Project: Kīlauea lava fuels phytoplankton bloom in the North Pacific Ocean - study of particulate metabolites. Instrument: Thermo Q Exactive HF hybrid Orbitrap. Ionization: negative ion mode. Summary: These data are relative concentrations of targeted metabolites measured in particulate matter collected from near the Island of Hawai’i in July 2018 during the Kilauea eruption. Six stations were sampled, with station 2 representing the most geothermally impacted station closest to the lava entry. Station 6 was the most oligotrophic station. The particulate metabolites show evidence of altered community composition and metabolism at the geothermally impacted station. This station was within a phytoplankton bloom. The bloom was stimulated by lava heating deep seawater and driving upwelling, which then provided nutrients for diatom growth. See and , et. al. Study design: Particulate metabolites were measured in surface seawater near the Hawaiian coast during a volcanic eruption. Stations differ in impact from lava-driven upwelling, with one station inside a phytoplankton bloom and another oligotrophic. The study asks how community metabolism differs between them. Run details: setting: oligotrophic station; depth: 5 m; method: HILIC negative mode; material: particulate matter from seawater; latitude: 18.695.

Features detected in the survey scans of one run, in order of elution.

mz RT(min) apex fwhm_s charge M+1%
114.9352 11.52 2.7e5 29 - -
60.9738 11.52 6.3e4 4 - -
241.0119 11.52 6.1e4 5 - -
237.1245 11.54 1.7e5 71 - -
210.9315 11.54 1.4e5 21 - -
91.0290 11.54 1.3e5 11 - -
256.2364 11.54 1.0e5 13 - -
325.0188 11.54 9.5e4 7 - -
159.0659 11.54 8.4e4 14 - -
152.9704 11.54 7.4e4 52 - -
87.0076 11.54 6.7e4 35 - -
171.0665 11.54 5.4e4 16 - -
208.9343 11.55 3.6e5 21 - -
289.0419 11.55 1.6e5 8 - -
212.8718 11.55 4.5e4 12 - -
257.9392 11.55 4.2e4 7 - -
239.1131 11.55 3.6e4 4 - -
154.9467 11.57 2.2e5 27 - -
115.0753 11.57 1.9e5 33 - -
214.0811 11.57 1.3e5 14 - -
61.0035 11.57 9.1e4 19 - -
140.9646 11.57 7.1e4 32 - -
307.0524 11.57 5.3e4 6 - -
117.9276 11.57 4.0e4 9 - -
68.0129 11.59 7.6e4 7 - -
163.0617 11.59 7.5e4 12 - -
435.0739 11.60 2.8e5 8 - -
388.1232 11.60 2.2e5 10 - -
254.8822 11.60 1.8e5 23 - -
377.0861 11.60 1.8e5 9 - -
287.1253 11.60 1.6e5 10 - -
280.1040 11.60 1.0e5 7 - -
77.9684 11.60 9.0e4 61 - -
147.0291 11.60 6.9e4 22 - -
103.0389 11.60 6.4e4 17 - -
332.8599 11.60 5.5e4 7 - -
154.9230 11.60 4.4e4 35 - -
131.0452 11.62 8.4e4 7 - -
379.0831 11.62 8.1e4 7 - -
390.1200 11.62 7.6e4 8 - -
60.9788 11.62 7.4e4 14 - -
61.0094 11.62 6.4e4 18 - -
111.0189 11.62 5.9e4 19 - -
239.1401 11.62 5.6e4 6 - -
61.1145 11.63 3.1e5 53 - -
433.0760 11.63 3.0e5 7 - -
331.1153 11.63 2.7e5 9 - -
375.1190 11.63 2.2e5 9 - -
411.0959 11.63 1.1e5 12 - -
355.1541 11.63 1.0e5 9 - -
232.9246 11.63 8.3e4 22 - -
286.9123 11.63 7.9e4 13 - -
330.8621 11.63 6.8e4 8 - -
149.9619 11.63 4.9e4 10 - -
116.9489 11.63 4.7e4 16 - -
219.0508 11.65 3.4e5 10 - -
134.9596 11.65 2.8e5 44 - -
399.1553 11.65 2.2e5 7 - -
194.9054 11.65 2.0e5 31 - -
170.9962 11.65 1.2e5 27 - -
413.0927 11.65 6.6e4 7 - -
211.2824 11.65 3.9e4 14 - -
167.0568 11.65 3.6e4 7 - -
83.0239 11.66 3.0e5 14 - -
341.1094 11.66 2.9e5 11 - -
109.0397 11.66 2.2e5 13 - -
115.0753 11.66 2.0e5 6 - -
252.8843 11.66 2.0e5 20 - -
132.0557 11.66 1.3e5 21 - -
166.0285 11.66 5.2e4 7 - -
172.9573 11.68 3.5e5 40 - -
61.0053 11.68 6.5e4 9 - -
135.0059 11.68 4.8e4 12 - -
129.0183 11.69 2.3e5 9 - -
85.0283 11.69 1.1e5 10 - -
135.9441 11.71 1.2e5 19 - -
61.0092 11.71 8.8e4 11 - -
60.9743 11.71 6.9e4 9 - -
170.9365 11.71 6.6e4 53 - -
95.9790 11.73 3.0e5 70 - -
61.9981 11.73 8.3e4 12 - -
130.9827 11.73 5.7e4 29 - -
61.0269 11.74 1.6e5 19 - -
94.9630 11.74 6.2e4 32 - -
61.0367 11.74 5.3e4 6 - -
60.8695 11.76 2.4e5 12 - -
60.9474 11.76 1.2e5 40 - -
61.0359 11.76 1.1e5 33 - -
128.8997 11.76 5.0e4 6 - -
60.9567 11.77 1.5e5 57 - -
227.7440 11.77 5.1e4 6 - -
284.2680 11.79 6.8e4 31 - -
135.9818 11.79 6.3e4 6 - -
109.0397 11.85 1.4e5 6 - -
60.9739 11.85 9.1e4 18 - -
135.9603 11.85 4.6e4 7 - -
249.9703 11.86 1.7e5 111 - -
230.9548 11.86 4.5e4 8 - -
150.9374 11.86 3.6e4 9 - -
78.9657 11.88 8.3e4 49 - -
